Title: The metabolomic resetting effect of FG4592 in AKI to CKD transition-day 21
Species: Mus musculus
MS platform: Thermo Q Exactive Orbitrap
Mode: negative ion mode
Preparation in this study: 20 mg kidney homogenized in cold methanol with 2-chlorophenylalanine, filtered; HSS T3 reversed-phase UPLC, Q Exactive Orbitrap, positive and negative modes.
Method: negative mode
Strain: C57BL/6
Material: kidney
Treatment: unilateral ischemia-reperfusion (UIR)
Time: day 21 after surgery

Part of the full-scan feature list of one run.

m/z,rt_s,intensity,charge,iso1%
240.929,88,1.7e5,-,-
171.027,89,5.3e5,-,-
220.965,89,5.3e5,-,-
281.074,89,4.5e5,-,-
642.850,89,4.5e5,-,-
356.941,89,4.1e5,-,-
424.929,89,3.2e5,-,-
558.888,89,3.0e5,-,-
92.673,89,2.5e5,-,-
710.837,89,2.5e5,-,-
626.876,89,2.4e5,-,-
390.881,89,2.1e5,-,-
152.977,89,1.9e5,-,-
526.857,89,1.8e5,-,-
254.927,89,1.8e5,-,-
508.891,89,1.6e5,-,-
354.925,89,1.6e5,-,-
308.961,89,1.5e5,-,-
422.913,89,1.3e5,-,-
169.011,89,1.1e5,-,-
182.074,89,8.0e4,-,-
756.822,91,7.0e5,-,-
143.034,91,6.9e5,-,-
231.099,91,6.2e5,-,-
590.836,91,5.6e5,-,-
372.915,91,5.0e5,-,-
418.882,91,5.0e5,-,-
293.050,91,4.8e5,-,-
658.824,91,4.7e5,-,-
574.862,91,4.6e5,-,-
154.995,91,4.5e5,-,-
440.903,91,4.3e5,-,-
206.103,91,4.2e5,-,-
674.798,91,4.0e5,-,-
726.812,91,3.7e5,-,-
506.874,91,3.6e5,-,-
554.858,91,3.5e5,-,-
456.877,91,3.4e5,-,-
538.884,91,3.4e5,-,-
522.849,91,3.3e5,-,-
128.070,91,2.8e5,-,-
242.076,91,2.8e5,-,-
229.059,91,2.8e5,-,-
198.945,91,2.4e5,-,-
538.823,91,2.3e5,-,-
438.887,91,2.2e5,-,-
365.035,91,2.1e5,-,-
433.023,91,1.8e5,-,-
254.906,91,1.3e5,-,-
227.077,91,1.1e5,-,-
277.074,92,6.4e5,-,-
151.060,92,5.8e5,-,-
247.063,92,4.3e5,-,-
207.051,92,4.2e5,-,-
218.103,92,3.9e5,-,-
212.920,92,3.6e5,-,-
306.088,92,3.4e5,-,-
388.889,92,3.3e5,-,-
282.907,92,2.9e5,-,-
454.861,92,1.7e5,-,-
187.072,92,8.6e4,-,-
304.928,93,6.5e5,-,-
393.042,93,4.5e5,-,-
377.067,93,4.2e5,-,-
320.901,93,3.7e5,-,-
236.939,93,3.3e5,-,-
370.899,93,1.4e5,-,-
307.152,93,1.3e5,-,-
297.120,93,1.1e5,-,-
257.066,95,6.4e5,-,-
236.077,95,4.6e5,-,-
325.054,95,3.8e5,-,-
337.095,95,3.4e5,-,-
204.087,95,2.6e5,-,-
236.114,95,2.3e5,-,-
308.043,95,1.6e5,-,-
317.147,95,8.6e4,-,-
116.034,96,7.1e5,-,-
220.082,96,5.0e5,-,-
310.115,96,4.4e5,-,-
202.108,96,4.0e5,-,-
137.034,96,3.9e5,-,-
331.114,96,3.4e5,-,-
124.039,96,3.3e5,-,-
155.058,96,2.8e5,-,-
334.126,96,2.6e5,-,-
156.077,96,2.6e5,-,-
238.023,96,2.4e5,-,-
176.092,96,2.2e5,-,-
232.046,96,1.9e5,-,-
174.101,96,1.4e5,-,-
231.063,96,1.3e5,-,-
114.018,96,1.1e5,-,-
336.099,96,1.1e5,-,-
136.039,96,9.3e4,-,-
158.045,96,8.1e4,-,-
139.002,96,4.4e4,-,-
362.158,98,3.1e5,-,-
133.049,98,2.4e5,-,-
115.919,98,2.3e5,-,-
234.062,98,2.3e5,-,-
147.065,98,2.1e5,-,-
378.122,98,2.1e5,-,-
132.065,98,1.7e5,-,-
252.120,98,1.6e5,-,-
230.126,98,1.5e5,-,-
217.052,98,1.4e5,-,-
139.050,98,1.3e5,-,-
110.023,98,1.3e5,-,-
381.152,98,1.3e5,-,-
174.040,98,1.3e5,-,-
377.169,98,1.0e5,-,-
227.104,98,9.3e4,-,-
185.092,98,8.5e4,-,-
218.066,98,7.8e4,-,-
233.150,98,7.7e4,-,-
260.021,98,4.8e4,-,-
295.104,98,3.0e4,-,-
147.029,99,6.8e5,-,-
258.057,99,6.2e5,-,-
159.076,99,5.7e5,-,-
199.037,99,5.4e5,-,-
192.033,99,4.1e5,-,-
187.108,99,3.4e5,-,-
91.002,99,3.3e5,-,-
258.075,99,2.9e5,-,-
116.927,99,2.2e5,-,-
339.141,99,2.0e5,-,-
183.006,99,1.9e5,-,-
210.098,99,1.3e5,-,-
173.081,99,1.3e5,-,-
357.105,99,1.0e5,-,-
257.983,99,8.4e4,-,-
366.189,99,8.4e4,-,-
335.158,99,7.6e4,-,-
288.121,99,7.3e4,-,-
260.072,99,6.8e4,-,-
206.114,99,6.0e4,-,-
387.115,101,5.5e5,-,-
209.066,101,4.6e5,-,-
120.011,101,3.1e5,-,-
230.997,101,1.6e5,-,-
198.077,101,1.5e5,-,-
214.108,101,1.0e5,-,-
711.222,101,8.9e4,-,-
169.061,101,7.1e4,-,-
203.139,101,5.8e4,-,-
100.002,101,3.6e4,-,-
174.076,103,6.2e5,-,-
299.099,103,2.2e5,-,-
366.141,103,1.7e5,-,-
183.077,103,1.4e5,-,-
665.216,103,7.6e4,-,-
228.124,103,7.4e4,-,-
157.097,103,7.0e4,-,-
226.108,103,6.3e4,-,-
169.007,104,7.2e5,-,-
127.039,104,5.0e5,-,-
222.098,104,4.3e5,-,-
187.119,104,1.9e5,-,-
184.060,104,1.6e5,-,-
256.131,104,1.2e5,-,-
241.082,104,1.1e5,-,-
292.014,104,9.7e4,-,-
326.058,104,9.0e4,-,-
151.039,104,8.8e4,-,-
99.044,104,8.7e4,-,-
141.012,104,7.6e4,-,-
126.018,104,6.8e4,-,-
144.029,104,5.0e4,-,-
184.074,104,4.7e4,-,-
89.020,104,4.3e4,-,-
205.035,104,4.1e4,-,-
216.013,104,3.0e4,-,-
153.066,104,2.9e4,-,-
193.071,106,4.7e5,-,-
112.039,106,3.1e5,-,-
133.013,106,2.8e5,-,-
172.061,106,2.2e5,-,-
221.066,106,1.9e5,-,-
175.060,106,1.5e5,-,-
305.136,106,1.0e5,-,-
191.056,106,1.0e5,-,-
316.115,106,9.5e4,-,-
179.020,106,8.6e4,-,-
155.081,106,7.0e4,-,-
88.986,106,6.5e4,-,-
342.087,106,3.1e4,-,-
203.044,106,2.7e4,-,-
182.093,107,5.4e5,-,-
139.050,107,4.8e5,-,-
188.092,107,4.2e5,-,-
228.993,107,4.2e5,-,-
261.008,107,3.2e5,-,-
185.003,107,2.4e5,-,-
219.014,107,2.3e5,-,-
191.019,107,2.2e5,-,-
549.169,107,2.2e5,-,-
159.065,107,2.2e5,-,-
204.087,107,1.9e5,-,-
287.089,107,1.9e5,-,-
99.007,107,1.9e5,-,-
98.023,107,1.5e5,-,-
112.986,107,1.1e5,-,-
217.119,107,1.0e5,-,-
199.072,107,9.9e4,-,-
199.108,107,9.9e4,-,-
111.007,107,9.5e4,-,-
144.011,107,8.6e4,-,-
259.130,107,5.6e4,-,-
275.097,107,3.8e4,-,-
103.002,107,2.7e4,-,-
242.115,109,6.0e5,-,-
202.072,109,5.5e5,-,-
239.115,109,4.3e5,-,-
155.045,109,4.2e5,-,-
208.985,109,3.3e5,-,-
200.092,109,3.3e5,-,-
109.039,109,2.6e5,-,-
203.103,109,2.5e5,-,-
245.114,109,2.3e5,-,-
249.092,109,2.1e5,-,-
212.092,109,2.0e5,-,-
140.070,109,1.4e5,-,-
175.024,109,9.2e4,-,-
186.076,109,8.3e4,-,-
115.002,109,7.4e4,-,-
145.013,109,7.3e4,-,-
157.013,109,5.3e4,-,-
232.130,109,4.2e4,-,-
95.024,109,3.9e4,-,-
170.081,109,3.2e4,-,-
185.056,109,3.0e4,-,-
119.053,109,2.8e4,-,-
176.034,109,2.5e4,-,-
127.002,110,3.4e4,-,-
109.028,110,3.1e4,-,-
199.097,110,2.5e4,-,-
146.081,112,3.0e5,-,-
140.985,112,1.1e5,-,-
198.088,112,3.4e4,-,-
272.162,114,3.6e4,-,-
356.099,114,3.5e4,-,-
137.023,115,2.6e5,-,-
227.115,115,1.1e5,-,-
160.006,115,9.7e4,-,-
210.088,115,3.9e4,-,-
159.076,115,2.3e5,-,-
325.018,115,2.0e5,1,9
195.033,115,1.1e5,-,-
237.055,115,6.6e4,-,-
340.125,115,3.2e4,-,-
139.998,115,3.1e4,-,-
218.963,115,3.0e4,-,-
141.091,115,2.6e4,-,-
305.019,116,9.4e4,-,-
185.081,116,5.7e4,-,-
242.097,116,3.4e4,-,-
187.108,117,5.8e5,-,-
274.178,117,1.2e5,-,-
218.067,117,3.9e4,-,-
254.044,117,3.7e4,-,-
219.044,117,3.1e4,-,-
184.994,117,2.5e4,-,-
237.040,117,5.6e4,-,-
134.895,117,3.6e4,-,-
104.034,118,2.8e5,-,-
239.077,118,2.7e5,1,9
131.034,118,2.0e5,-,-
306.120,118,1.5e5,1,12
229.048,118,6.8e4,-,-
292.998,118,5.7e4,-,-
267.110,118,4.4e4,-,-
173.103,119,1.8e5,-,-
321.050,119,1.3e5,1,16
258.135,119,3.1e4,-,-
230.103,119,2.9e4,-,-
173.092,119,1.1e5,-,-
269.124,119,8.0e4,-,-
186.040,119,5.5e4,-,-
156.077,119,5.2e4,-,-
210.931,119,4.1e4,-,-
235.954,119,3.0e4,-,-
168.040,119,2.7e4,-,-
299.136,119,2.7e4,-,-
215.115,119,2.7e4,-,-
162.022,120,3.3e5,1,15
261.146,120,1.7e5,1,14
217.119,120,6.9e4,-,-
306.113,120,3.4e5,1,14
242.997,120,2.6e5,1,9
260.024,120,1.4e5,-,-
250.039,120,1.3e5,-,-
87.007,121,4.2e5,-,-
223.021,121,9.6e4,-,-
258.992,121,8.4e4,-,-
273.110,121,8.2e4,-,-
154.946,121,3.1e4,-,-
235.082,121,4.2e4,-,-
425.986,121,3.7e4,-,-
295.151,121,2.5e4,-,-
283.069,122,4.3e5,1,11
181.994,122,1.7e5,-,-
197.092,122,7.3e4,-,-
196.994,122,3.0e4,-,-
179.034,122,2.8e4,-,-
136.890,122,5.1e5,-,-
135.893,122,1.8e5,-,-
137.891,122,6.5e4,-,-
278.982,122,2.6e4,-,-
210.007,123,3.3e5,-,-
242.140,123,3.1e5,-,-
206.049,123,2.6e5,-,-
112.050,123,2.0e5,-,-
132.899,123,8.1e4,-,-
442.054,123,6.0e4,-,-
202.017,123,3.9e4,-,-
190.017,124,6.1e5,-,-
117.054,124,5.7e5,-,-
217.108,124,4.4e5,-,-
277.087,124,3.6e5,-,-
124.039,124,3.6e5,-,-
245.114,124,2.9e5,-,-
174.076,124,2.5e5,-,-
191.019,124,2.3e5,-,-
139.032,124,2.0e5,-,-
133.013,124,1.9e5,-,-
127.075,124,1.8e5,-,-
202.108,124,1.4e5,-,-
242.067,124,1.4e5,-,-
161.081,124,8.6e4,-,-
100.039,124,7.1e4,-,-
173.045,124,6.8e4,-,-
272.126,124,6.5e4,-,-
168.066,124,5.4e4,-,-
144.922,124,5.2e4,-,-
267.073,124,5.2e4,-,-
227.103,124,5.0e4,-,-
244.130,124,4.6e4,-,-
213.088,124,4.2e4,-,-
126.055,124,4.2e4,-,-
185.056,124,4.0e4,-,-
154.013,124,3.6e4,-,-
168.029,124,3.5e4,-,-
165.066,124,3.3e4,-,-
162.055,124,2.9e4,-,-
165.030,124,2.8e4,-,-
201.124,125,7.3e5,-,-
215.103,125,5.6e5,-,-
259.130,125,5.0e5,1,8
274.094,125,4.8e5,-,-
155.045,125,4.6e5,-,-
87.007,125,4.5e5,-,-
150.038,125,4.5e5,-,-
129.054,125,3.5e5,-,-
104.034,125,2.8e5,-,-
234.956,125,2.8e5,-,-
150.041,125,2.5e5,-,-
217.119,125,2.4e5,-,-
116.034,125,2.4e5,-,-
302.136,125,2.2e5,-,-
242.078,125,2.1e5,-,-
216.087,125,2.0e5,-,-
192.033,125,2.0e5,-,-
269.126,125,1.9e5,-,-
163.039,125,1.8e5,-,-
346.056,125,1.7e5,-,-
230.103,125,1.7e5,-,-
186.076,125,1.5e5,-,-
146.081,125,1.4e5,-,-
200.056,125,1.3e5,-,-
174.022,125,1.3e5,-,-
112.016,125,1.3e5,-,-
340.104,125,1.1e5,-,-
173.092,125,1.0e5,-,-
131.070,125,9.2e4,-,-
157.049,125,8.7e4,-,-
186.022,125,8.4e4,-,-
152.045,125,3.0e4,-,-
163.003,125,2.7e4,-,-
130.982,127,3.1e5,-,-
327.024,127,3.0e5,-,-
369.099,127,2.7e5,-,-
115.039,127,2.2e5,-,-
194.045,127,2.0e5,-,-
117.927,127,1.3e5,-,-
360.998,127,1.3e5,-,-
329.021,127,1.0e5,-,-
152.034,127,9.2e4,-,-
164.038,127,8.4e4,-,-
143.070,127,8.3e4,-,-
132.922,127,4.7e4,-,-
143.053,127,3.8e4,-,-
187.002,127,3.6e4,-,-
211.108,127,3.4e4,-,-
241.119,127,3.1e4,-,-
192.038,127,3.1e4,-,-
115.919,128,3.1e5,-,-
146.027,128,1.8e5,-,-
130.091,128,6.8e4,-,-
